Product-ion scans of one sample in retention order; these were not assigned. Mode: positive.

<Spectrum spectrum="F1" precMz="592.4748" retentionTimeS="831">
<mzs>592.4714 576.4385 590.4726 577.4407 202.1235 589.4557 548.4003 578.4569 589.5393 532.4069</mzs>
<intensities>100 55 25 14 11 9 8 6 4 4</intensities>
</Spectrum>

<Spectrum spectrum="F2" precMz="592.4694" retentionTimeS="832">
<mzs>592.4695 576.4371 577.4371 590.4669 202.1210 217.1462 174.0900 589.3685 548.4052 549.4285</mzs>
<intensities>100 42 14 13 8 5 4 4 4 3</intensities>
</Spectrum>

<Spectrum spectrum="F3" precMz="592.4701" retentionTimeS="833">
<mzs>592.4720 576.4395 577.4412 202.1221 590.4819 188.1044 578.4464 548.4149 217.1461 532.4205</mzs>
<intensities>100 37 11 9 9 5 4 4 3 3</intensities>
</Spectrum>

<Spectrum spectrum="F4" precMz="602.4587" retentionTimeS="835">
<mzs>602.4594 322.1469 588.4335 335.1537 587.4285 287.1838 305.1428 338.1757 565.0527 189.1941</mzs>
<intensities>100 16 12 8 8 6 6 6 6 6</intensities>
</Spectrum>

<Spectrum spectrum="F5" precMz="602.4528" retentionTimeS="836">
<mzs>602.4562 322.1425 321.1413 334.1526 516.3383 309.1302 600.5081 175.1510 447.2697 226.9470</mzs>
<intensities>100 15 10 9 7 6 5 5 5 5</intensities>
</Spectrum>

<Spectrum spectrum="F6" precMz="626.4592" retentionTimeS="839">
<mzs>626.4567 371.1047 610.4230 202.1206 415.3581 623.4035 603.2765 338.1779 366.2069 608.6761</mzs>
<intensities>100 11 9 8 7 7 7 7 7 7</intensities>
</Spectrum>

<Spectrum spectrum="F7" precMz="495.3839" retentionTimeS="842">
<mzs>495.3817 267.0192 489.8004 209.1112 326.8720 493.8402 476.4823 127.0352 450.8617 122.0724</mzs>
<intensities>100 16 12 10 10 9 9 8 8 8</intensities>
</Spectrum>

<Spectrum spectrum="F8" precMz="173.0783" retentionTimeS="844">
<mzs>173.0797 144.0801 130.0482 131.0453</mzs>
<intensities>100 12 9 9</intensities>
</Spectrum>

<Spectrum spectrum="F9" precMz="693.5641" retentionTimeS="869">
<mzs>693.5638 667.4634 363.2838 101.0681 668.1171 352.8027 216.9286 498.6501 678.2512 681.0218</mzs>
<intensities>100 4 3 3 3 2 2 2 2 2</intensities>
</Spectrum>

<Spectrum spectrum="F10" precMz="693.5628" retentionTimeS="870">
<mzs>693.5630 353.2616 101.0687 668.1135 690.4859 457.1661 690.9343 590.5176 609.6321 336.7257</mzs>
<intensities>100 2 2 2 1 1 1 1 1 1</intensities>
</Spectrum>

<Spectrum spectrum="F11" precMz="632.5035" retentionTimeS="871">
<mzs>632.5033 616.4692 617.4841 151.0743 226.9506 350.1806 618.4776 338.1747 202.1172 362.9115</mzs>
<intensities>100 37 11 9 8 7 6 6 6 5</intensities>
</Spectrum>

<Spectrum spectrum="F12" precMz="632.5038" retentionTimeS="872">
<mzs>632.5010 617.4735 616.4746 630.5295 366.2076 616.4227 226.9497 588.4359 349.1825 351.1790</mzs>
<intensities>100 19 17 6 5 5 4 4 3 3</intensities>
</Spectrum>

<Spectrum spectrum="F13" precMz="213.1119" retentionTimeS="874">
<mzs>213.1133 130.0891 145.0799 130.9342 186.0981 98.1064</mzs>
<intensities>100 10 9 9 6 6</intensities>
</Spectrum>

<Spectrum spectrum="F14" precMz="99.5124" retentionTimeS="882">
<mzs>97.0096 88.0043 89.0044 87.0047 98.0050 79.9958</mzs>
<intensities>100 22 7 7 6 3</intensities>
</Spectrum>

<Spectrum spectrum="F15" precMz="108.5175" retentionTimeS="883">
<mzs>98.0144 87.0049 97.0128 96.0152 78.0001 97.9504 106.0134 93.9577 99.0136 86.0064</mzs>
<intensities>100 42 40 38 29 27 26 26 26 25</intensities>
</Spectrum>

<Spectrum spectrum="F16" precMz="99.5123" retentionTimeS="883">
<mzs>97.0096 88.0046 87.0038 96.0093 98.0097 78.9982 91.9818</mzs>
<intensities>100 39 13 11 11 3 3</intensities>
</Spectrum>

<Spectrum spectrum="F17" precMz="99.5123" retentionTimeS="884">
<mzs>97.0098 87.0037 96.0090 88.0049 98.0075 77.9989 78.9976 83.9960 86.8835 91.0095</mzs>
<intensities>100 90 75 33 8 8 6 4 4 3</intensities>
</Spectrum>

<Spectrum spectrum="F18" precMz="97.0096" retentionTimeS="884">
<mzs>87.0039 86.0062 87.9989 95.0966 86.0387 85.0111 94.9939 97.0105 90.9491 74.9395</mzs>
<intensities>100 21 16 15 14 12 11 8 7 6</intensities>
</Spectrum>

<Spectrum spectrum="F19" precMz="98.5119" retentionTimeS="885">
<mzs>87.0042 96.0088 86.0063 97.0080 78.0002 95.0107 88.0046</mzs>
<intensities>100 77 13 8 7 7 6</intensities>
</Spectrum>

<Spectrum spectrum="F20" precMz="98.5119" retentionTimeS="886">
<mzs>96.0094 87.0036 97.0088 77.9986 88.0045 95.0116 86.0064 90.9477 77.0011</mzs>
<intensities>100 93 10 10 7 7 5 3 3</intensities>
</Spectrum>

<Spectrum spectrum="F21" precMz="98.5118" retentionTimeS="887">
<mzs>96.0092 87.0041 77.9988 95.0105 86.0073 90.9476 97.0100</mzs>
<intensities>100 89 21 11 10 7 3</intensities>
</Spectrum>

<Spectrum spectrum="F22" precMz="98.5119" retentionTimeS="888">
<mzs>87.0044 96.0094 86.0068 77.9977 95.0124 90.9469 97.0096</mzs>
<intensities>100 86 10 8 7 6 3</intensities>
</Spectrum>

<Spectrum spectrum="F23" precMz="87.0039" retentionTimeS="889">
<mzs>87.0058 77.0010</mzs>
<intensities>100 50</intensities>
</Spectrum>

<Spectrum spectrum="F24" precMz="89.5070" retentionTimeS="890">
<mzs>87.0037 86.0066 77.9983</mzs>
<intensities>100 8 8</intensities>
</Spectrum>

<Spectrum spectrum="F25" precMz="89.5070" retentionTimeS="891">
<mzs>87.0039 86.0061 77.9987</mzs>
<intensities>100 13 8</intensities>
</Spectrum>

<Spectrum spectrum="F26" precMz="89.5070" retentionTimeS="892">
<mzs>87.0039 86.0059 77.9982</mzs>
<intensities>100 13 5</intensities>
</Spectrum>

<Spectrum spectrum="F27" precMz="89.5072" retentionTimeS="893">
<mzs>87.0039 86.0061 77.9986</mzs>
<intensities>100 14 10</intensities>
</Spectrum>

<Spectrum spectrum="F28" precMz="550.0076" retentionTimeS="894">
<mzs>526.9930 527.5022 133.9688 115.9578 538.0061 538.4992 113.9626 527.9888 528.9711 470.9857</mzs>
<intensities>100 18 14 11 5 4 4 4 4 4</intensities>
</Spectrum>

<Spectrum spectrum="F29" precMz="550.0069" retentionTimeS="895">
<mzs>526.9916 115.9602 527.4968 133.9720 538.4973 525.9940 528.5043 536.9951 229.9220 321.9260</mzs>
<intensities>100 25 21 12 10 7 7 6 6 5</intensities>
</Spectrum>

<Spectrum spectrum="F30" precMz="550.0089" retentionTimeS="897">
<mzs>526.9911 527.4935 133.9704 538.5029 115.9589 527.9927 526.0012 537.0013 528.9892 545.9583</mzs>
<intensities>100 21 18 14 14 11 10 8 8 7</intensities>
</Spectrum>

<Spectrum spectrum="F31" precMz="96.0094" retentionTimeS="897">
<mzs>87.0035 96.0105 86.0040 77.9996 90.9520 85.0065 81.9394 81.9973 94.0665</mzs>
<intensities>100 55 17 12 7 6 5 5 5</intensities>
</Spectrum>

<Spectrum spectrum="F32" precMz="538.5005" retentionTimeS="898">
<mzs>519.0056 510.0010 498.5014 525.9810 451.4868 504.2979 469.9257 510.5143 459.9425 95.0143</mzs>
<intensities>100 96 41 22 21 17 17 17 16 16</intensities>
</Spectrum>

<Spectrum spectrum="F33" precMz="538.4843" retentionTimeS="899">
<mzs>507.5040 498.4942 489.4985 321.9243 497.1067 473.7261 508.0155 266.2878 502.8922 230.9216</mzs>
<intensities>100 42 39 25 16 15 15 15 14 13</intensities>
</Spectrum>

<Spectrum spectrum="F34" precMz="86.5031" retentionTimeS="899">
<mzs>84.9593 84.9813 81.9409 82.0098</mzs>
<intensities>100 19 18 11</intensities>
</Spectrum>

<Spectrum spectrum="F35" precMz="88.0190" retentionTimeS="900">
<mzs>77.9999 86.0066</mzs>
<intensities>100 71</intensities>
</Spectrum>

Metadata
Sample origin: Mus musculus
Mass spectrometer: maXis
Strain: FVB
Antibiotics: none
Treatment: normal chow diet
Method: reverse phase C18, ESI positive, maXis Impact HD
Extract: ethanol-water (9:1)
Health: no IgA
Time: 4 months
Material: feces
Dataset: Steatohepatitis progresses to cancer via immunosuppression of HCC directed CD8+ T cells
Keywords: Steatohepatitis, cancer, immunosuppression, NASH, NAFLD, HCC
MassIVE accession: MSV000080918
